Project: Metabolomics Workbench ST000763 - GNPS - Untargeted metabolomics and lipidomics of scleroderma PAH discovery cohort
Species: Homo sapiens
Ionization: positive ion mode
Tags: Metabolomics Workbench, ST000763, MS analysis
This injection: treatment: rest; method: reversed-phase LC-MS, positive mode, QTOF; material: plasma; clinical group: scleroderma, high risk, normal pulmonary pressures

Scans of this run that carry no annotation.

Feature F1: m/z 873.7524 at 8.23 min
Large (> 10 %):
184.073,815.699,873.753

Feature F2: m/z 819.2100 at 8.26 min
Large (> 10 %):
184.074,185.076,186.076,762.636,763.636,815.698,816.703,819.208
Small (≤ 10 %):
125.000,638.643,760.584,761.576,800.622,800.697

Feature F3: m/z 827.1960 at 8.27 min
Large (> 10 %):
184.073,778.610,779.611,815.700,816.703,827.186
Small (≤ 10 %):
654.617,655.618

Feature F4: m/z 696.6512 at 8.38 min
Large (> 10 %):
100.112,581.540,605.607,696.657
Small (≤ 10 %):
74.099,265.273,369.351,579.522,580.535,623.618

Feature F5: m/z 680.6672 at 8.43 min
Large (> 10 %):
59.063,663.454,680.667
Small (≤ 10 %):
264.269,369.349,495.268,551.340,563.594,581.604,604.608,607.393,622.612,662.648,678.499

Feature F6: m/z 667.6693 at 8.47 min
Large (> 10 %):
236.237,339.292,340.291,367.318,368.323,604.603,622.616,632.569,649.621
Small (≤ 10 %):
264.268,586.589,644.594,649.650,650.591

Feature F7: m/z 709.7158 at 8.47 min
Large (> 10 %):
88.113,604.605,622.613,709.714
Small (≤ 10 %):
236.237,254.249,586.598,610.596,610.623,664.458

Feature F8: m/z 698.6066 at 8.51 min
Large (> 10 %):
369.351,663.574,698.615
Small (≤ 10 %):
147.117,277.220,295.227,662.648,680.658

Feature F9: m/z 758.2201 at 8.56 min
Large (> 10 %):
281.050,503.106,758.223
Small (≤ 10 %):
147.066,184.075,207.041,221.082,283.276,326.962,341.014,355.070,415.026,415.049,429.087

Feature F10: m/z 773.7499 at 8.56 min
Large (> 10 %):
184.073,290.282,638.624,656.630,669.586,672.624,674.639
Small (≤ 10 %):
262.253,264.269,308.288,632.636,644.642,688.594,711.604

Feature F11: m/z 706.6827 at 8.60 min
Large (> 10 %):
333.283,339.289,385.346,671.560,689.583,706.682
Small (≤ 10 %):
59.063,311.262,367.328,407.323,591.578,607.618,607.637,689.552

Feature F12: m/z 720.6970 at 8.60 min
Large (> 10 %):
59.062,579.534,720.699
Small (≤ 10 %):
88.113,184.073,264.265,601.606,619.621,621.635,626.629,633.644,644.618,644.646,685.627

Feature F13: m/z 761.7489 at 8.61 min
Large (> 10 %):
184.074,264.269,644.634,662.643,761.749
Small (≤ 10 %):
278.283,626.624,744.553

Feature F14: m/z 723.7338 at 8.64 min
Large (> 10 %):
88.114,264.269,618.620,624.630,636.630,723.735
Small (≤ 10 %):
282.280,600.611,606.622

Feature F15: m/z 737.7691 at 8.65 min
Large (> 10 %):
264.269,265.273,619.621,620.625,637.634,638.637
Small (≤ 10 %):
102.129,266.276,602.615,618.619,636.630,650.644

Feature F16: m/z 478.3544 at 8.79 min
Large (> 10 %):
88.077,88.113

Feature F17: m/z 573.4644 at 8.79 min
Large (> 10 %):
59.062,461.303,573.462
Small (≤ 10 %):
183.184,404.232,538.339

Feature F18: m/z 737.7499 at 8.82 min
Large (> 10 %):
88.113,264.268,620.632,632.635,638.644,650.644,737.748
Small (≤ 10 %):
282.279,614.622,702.579

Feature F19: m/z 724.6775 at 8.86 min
Large (> 10 %):
74.098,264.269,632.631,633.638,651.650
Small (≤ 10 %):
265.274,369.349,432.351,615.617,615.639,650.640

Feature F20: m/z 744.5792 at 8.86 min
Large (> 10 %):
184.074,744.584
Small (≤ 10 %):
310.310,337.270,337.285,339.286,339.295,603.515,603.538,656.640,709.508,727.548,727.609,727.658

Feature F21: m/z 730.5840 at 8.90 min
Large (> 10 %):
672.625,730.585
Small (≤ 10 %):
184.074,185.074,613.597,615.592,665.392,665.427,695.444,695.482,695.589,712.597,713.480,713.649

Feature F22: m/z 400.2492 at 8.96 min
Large (> 10 %):
88.076,88.114,383.274
Small (≤ 10 %):
74.100,100.110,165.091,271.151,319.186,355.109

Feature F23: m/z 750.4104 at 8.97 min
Large (> 10 %):
709.379,750.410

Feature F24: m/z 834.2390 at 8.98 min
Large (> 10 %):
355.069,834.238
Small (≤ 10 %):
184.072,221.087,281.049,282.053,283.046,341.016,356.072,357.065,415.040,429.090,431.088,505.107

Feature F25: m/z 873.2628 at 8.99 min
Large (> 10 %):
184.073,786.593,786.621,873.264
Small (≤ 10 %):
59.064,185.070,755.704,864.119

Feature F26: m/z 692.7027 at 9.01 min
Large (> 10 %):
347.176,348.186,404.241,657.576,692.701
Small (≤ 10 %):
59.063,233.186,348.171,403.240,459.308,460.303,577.523,593.607,674.667

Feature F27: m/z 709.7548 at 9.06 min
Large (> 10 %):
88.113,264.268,622.652,646.649,664.660,709.748
Small (≤ 10 %):
268.300,282.279,429.372,604.637,628.638

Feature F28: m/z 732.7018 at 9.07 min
Large (> 10 %):
88.113,184.073,732.698
Small (≤ 10 %):
264.268,369.353,370.354,371.360,411.369,435.389,547.336,645.601,646.642,697.575,697.604

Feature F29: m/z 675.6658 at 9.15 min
Large (> 10 %):
360.352,640.628,675.665
Small (≤ 10 %):
658.639

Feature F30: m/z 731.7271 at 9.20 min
Large (> 10 %):
74.097,184.073,731.729
Small (≤ 10 %):
369.344,370.369,629.553,640.614,640.639,671.588,713.700

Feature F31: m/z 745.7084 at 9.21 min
Large (> 10 %):
88.077,88.113,745.713
Small (≤ 10 %):
184.071

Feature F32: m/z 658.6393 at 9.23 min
Large (> 10 %):
360.352,640.628,658.646

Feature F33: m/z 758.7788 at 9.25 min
Large (> 10 %):
100.113,101.116,184.073
Small (≤ 10 %):
83.087

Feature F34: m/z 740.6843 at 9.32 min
Large (> 10 %):
100.112,740.689
Small (≤ 10 %):
59.064,83.087,88.114,369.351,599.517,680.628,681.480,681.501,705.574,705.608,705.682,723.638

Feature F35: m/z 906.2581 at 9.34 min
Large (> 10 %):
355.070,429.088,906.258
Small (≤ 10 %):
207.031,221.085,281.051,295.105,341.019,369.122,415.036,489.063,503.104,889.217,889.246

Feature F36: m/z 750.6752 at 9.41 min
Large (> 10 %):
88.113,750.672
Small (≤ 10 %):
88.078,361.273,369.351,451.382,549.487,633.694,650.674,651.687,715.578,732.704

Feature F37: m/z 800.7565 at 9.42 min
Large (> 10 %):
184.073,264.269,502.496,518.493,520.508,782.740,800.749
Small (≤ 10 %):
236.236,262.253,479.408,545.449,561.491,599.500,782.563

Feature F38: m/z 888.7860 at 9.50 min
Large (> 10 %):
573.485,575.504,577.517,601.521,603.533,615.493,787.607,871.732
Small (≤ 10 %):
313.275,543.440,591.499,623.499,649.513,871.689

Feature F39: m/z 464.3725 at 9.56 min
Large (> 10 %):
74.098,343.026,431.087,447.113,447.137,464.379
Small (≤ 10 %):
100.114,429.078

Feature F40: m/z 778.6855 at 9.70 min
Large (> 10 %):
221.048,473.328,725.611,743.621,761.630
Small (≤ 10 %):
193.017,461.293,505.425,507.439,519.440,522.525,563.502,577.517,760.756

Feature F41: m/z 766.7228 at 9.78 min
Large (> 10 %):
467.409,493.427,495.440,521.455,523.471,549.488,551.503,577.520
Small (≤ 10 %):
100.113,749.664

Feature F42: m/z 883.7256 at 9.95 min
Large (> 10 %):
197.078,561.484,562.490,585.578,586.491,588.503,597.486,598.487,612.514,623.503,624.512,865.822,866.721,875.713

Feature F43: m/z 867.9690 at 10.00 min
Large (> 10 %):
88.111,535.463,551.489,561.477,564.789,565.811,573.490,577.519,578.494,578.526,579.524,579.536,580.531,594.531

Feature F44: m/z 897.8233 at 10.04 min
Large (> 10 %):
597.488,598.491,599.503,600.506,601.519,602.522,862.736,880.746
Small (≤ 10 %):
261.221,574.491,575.503,576.507,624.507,626.523

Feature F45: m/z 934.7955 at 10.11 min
Large (> 10 %):
589.519,852.711,934.787
Small (≤ 10 %):
575.503,587.505,613.521,615.535,635.502,637.523,647.503,649.524,851.713,916.844,917.760

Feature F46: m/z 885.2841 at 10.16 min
Large (> 10 %):
580.827,581.832,612.887,613.892,866.836,885.283
Small (≤ 10 %):
563.500,586.590,587.508,589.525,599.500,612.499,625.522,867.818

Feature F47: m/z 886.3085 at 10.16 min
Large (> 10 %):
580.830,581.833,613.894,867.827
Small (≤ 10 %):
264.270,265.273,563.505,564.501,576.494,582.846,585.584,597.875,612.870,869.738

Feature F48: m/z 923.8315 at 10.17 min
Large (> 10 %):
339.290,575.503,576.506,601.519,602.522,603.535,604.538,623.502,624.507,625.518,626.522,650.522,906.762
Small (≤ 10 %):
287.237

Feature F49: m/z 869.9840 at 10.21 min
Large (> 10 %):
113.095,265.283,553.494,572.581,587.580,598.503,599.506,782.566
Small (≤ 10 %):
100.110,551.501,578.513,852.799

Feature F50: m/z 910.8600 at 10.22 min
Large (> 10 %):
563.503,577.520,589.519,611.502,612.606,613.519,623.501,625.516,637.519,892.847,893.758
Small (≤ 10 %):
262.252,287.237,601.519

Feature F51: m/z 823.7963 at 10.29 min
Large (> 10 %):
523.471,524.475,549.487,550.490,551.502,552.506,577.518,578.522
Small (≤ 10 %):
806.731

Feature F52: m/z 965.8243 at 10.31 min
Large (> 10 %):
880.745,965.822
Small (≤ 10 %):
59.062,134.075,603.537,878.743,905.677,930.763,947.871,948.760

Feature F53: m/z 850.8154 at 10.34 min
Large (> 10 %):
550.489,551.498,552.505,553.509,575.503,576.505,577.509,578.520,579.525
Small (≤ 10 %):
549.484,833.750

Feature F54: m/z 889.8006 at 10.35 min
Large (> 10 %):
575.504,577.518,601.519,889.793
Small (≤ 10 %):
59.062,602.513,603.531,607.527,632.630,633.642,857.756,871.846,871.878,874.776

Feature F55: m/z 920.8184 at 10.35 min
Large (> 10 %):
613.890,614.893,615.897,616.901
Small (≤ 10 %):
88.113

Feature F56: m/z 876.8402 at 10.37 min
Large (> 10 %):
575.502,576.504,577.508,578.519,579.522,601.517,602.520,603.523,605.539,859.765
Small (≤ 10 %):
263.236,604.536,841.753,873.987

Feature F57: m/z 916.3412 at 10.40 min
Large (> 10 %):
611.878,612.885,613.890,916.337
Small (≤ 10 %):
610.872,614.892

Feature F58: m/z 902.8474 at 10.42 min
Large (> 10 %):
577.516,578.523,579.526,600.508,601.514,602.522,603.527,604.538,605.541,628.539,629.543,885.781
Small (≤ 10 %):
599.504,867.772

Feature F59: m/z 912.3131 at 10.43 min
Large (> 10 %):
607.850,608.857,609.867,610.874,611.879,894.858,912.312
Small (≤ 10 %):
591.530,606.852,612.881,613.512,613.891,614.623,905.755

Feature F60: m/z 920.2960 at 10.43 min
Large (> 10 %):
613.890,614.897,615.898
Small (≤ 10 %):
616.895

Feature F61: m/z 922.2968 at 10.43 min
Large (> 10 %):
922.299
Small (≤ 10 %):
102.130,575.506,577.534,612.893,614.892,615.902,616.900,617.911,633.854,634.872,790.011,920.289

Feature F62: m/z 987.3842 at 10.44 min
Large (> 10 %):
88.112,905.751,987.393
Small (≤ 10 %):
88.073,102.126,116.136,116.146,630.613,982.788

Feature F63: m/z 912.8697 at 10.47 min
Large (> 10 %):
264.269,287.237,565.519,591.534,599.500,613.520,614.622,615.533,625.519,627.538,630.619,632.632,894.862,895.770

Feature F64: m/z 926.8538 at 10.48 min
Large (> 10 %):
315.268,577.517,603.534,625.518,627.533,629.549,653.548,909.788
Small (≤ 10 %):
289.252,297.257,313.273,339.289,601.518,891.779

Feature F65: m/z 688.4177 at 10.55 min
Large (> 10 %):
369.349
Small (≤ 10 %):
149.133,433.090,671.465

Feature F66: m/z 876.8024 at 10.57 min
Large (> 10 %):
575.500,577.515,579.527,603.530,859.771,876.795
Small (≤ 10 %):
265.252,339.289,579.091,605.540,873.998

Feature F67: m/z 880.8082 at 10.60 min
Large (> 10 %):
580.527,606.545,880.808
Small (≤ 10 %):
577.517,578.515,579.524,581.530,582.546,583.541,604.532,605.541,607.547,863.777,863.813

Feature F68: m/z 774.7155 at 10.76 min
Large (> 10 %):
100.113,184.076,774.716
Small (≤ 10 %):
83.088,185.078,345.201,346.222,369.353

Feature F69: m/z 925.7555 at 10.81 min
Large (> 10 %):
74.093,580.566,603.537,605.546,607.574,810.591
Small (≤ 10 %):
577.520,577.548,625.517,908.789

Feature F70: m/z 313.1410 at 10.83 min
Large (> 10 %):
91.055,149.020,205.101,269.050
Small (≤ 10 %):
203.192,205.081

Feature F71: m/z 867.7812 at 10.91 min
Large (> 10 %):
579.533,580.537,867.789

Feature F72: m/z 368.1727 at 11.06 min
Large (> 10 %):
80.949,88.112,88.115,89.116,101.056,116.145,129.068,196.115,239.151,266.156,280.097,281.097,307.930,326.915

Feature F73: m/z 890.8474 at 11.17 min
Large (> 10 %):
575.502,591.568,593.585,617.585,645.615,873.822,890.849
Small (≤ 10 %):
547.472,577.510,589.554,603.535,619.602

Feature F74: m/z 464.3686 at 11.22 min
Large (> 10 %):
74.098,88.113,447.121,447.327,464.374
Small (≤ 10 %):
280.129,343.022,429.104,431.072

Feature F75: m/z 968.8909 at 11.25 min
Large (> 10 %):
669.617,671.633,951.872,968.877
Small (≤ 10 %):
369.351,599.501,601.522,603.540,645.616,669.567,673.650,695.623

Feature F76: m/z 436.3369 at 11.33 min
Large (> 10 %):
88.115,149.022,353.207,391.282,436.343
Small (≤ 10 %):
167.034,252.132,261.149,279.165,335.195,353.177,375.979,376.184,401.250

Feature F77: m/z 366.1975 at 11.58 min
Large (> 10 %):
88.113,201.046,279.094,366.200
Small (≤ 10 %):
223.106

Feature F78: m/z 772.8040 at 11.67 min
Large (> 10 %):
475.523,755.763
Small (≤ 10 %):
97.102,184.072,298.271,433.407,492.551,571.620,643.641

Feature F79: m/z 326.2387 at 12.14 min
Large (> 10 %):
88.113,265.994,309.227
Small (≤ 10 %):
88.076,100.114,107.966,127.089,154.089,181.012,223.977,225.084,239.150,265.956,284.167

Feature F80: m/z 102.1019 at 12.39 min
Large (> 10 %):
58.068,60.047,60.084,72.083,74.098
Small (≤ 10 %):
57.073

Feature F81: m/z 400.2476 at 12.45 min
Large (> 10 %):
88.077,88.113,400.250
Small (≤ 10 %):
74.098,271.153,279.930,339.964,383.221,383.276

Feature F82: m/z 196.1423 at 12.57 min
Large (> 10 %):
69.963,71.941,112.051,113.951,154.097,154.977,196.145
Small (≤ 10 %):
54.940,137.107,154.064

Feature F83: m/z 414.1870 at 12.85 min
Large (> 10 %):
88.113,102.129,378.920,414.184
Small (≤ 10 %):
88.077,266.029,302.141,336.910,341.195,353.945,354.014,354.026,395.939,396.937

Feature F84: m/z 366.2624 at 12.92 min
Large (> 10 %):
88.113,279.093,366.259
Small (≤ 10 %):
201.045,223.107

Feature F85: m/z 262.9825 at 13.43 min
Large (> 10 %):
104.993,262.981
Small (≤ 10 %):
80.949,98.978,101.009,101.952,132.138,142.972,143.056,162.007,180.979,181.012,203.073,203.113

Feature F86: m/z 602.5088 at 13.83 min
Large (> 10 %):
88.113,602.503
Small (≤ 10 %):
88.077,525.223,537.257

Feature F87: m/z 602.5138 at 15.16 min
Large (> 10 %):
88.113,602.506
Small (≤ 10 %):
88.077,525.212,542.286

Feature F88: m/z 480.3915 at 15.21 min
Large (> 10 %):
88.113,89.117,480.395
Small (≤ 10 %):
88.076,372.972,393.219,463.378

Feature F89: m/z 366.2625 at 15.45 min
Large (> 10 %):
88.113,201.046,279.093,366.261
Small (≤ 10 %):
223.107,282.180,331.251

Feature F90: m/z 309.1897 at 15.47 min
Large (> 10 %):
127.089,128.955,222.123,225.097,226.157,226.187,231.941,248.972,249.043,267.146,291.962,309.192
Small (≤ 10 %):
107.963,221.005

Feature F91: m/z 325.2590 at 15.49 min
Large (> 10 %):
88.113,181.062,196.146,223.109,224.106,238.156,242.186,264.983,264.998,266.190,283.171,325.260
Small (≤ 10 %):
84.082,127.088
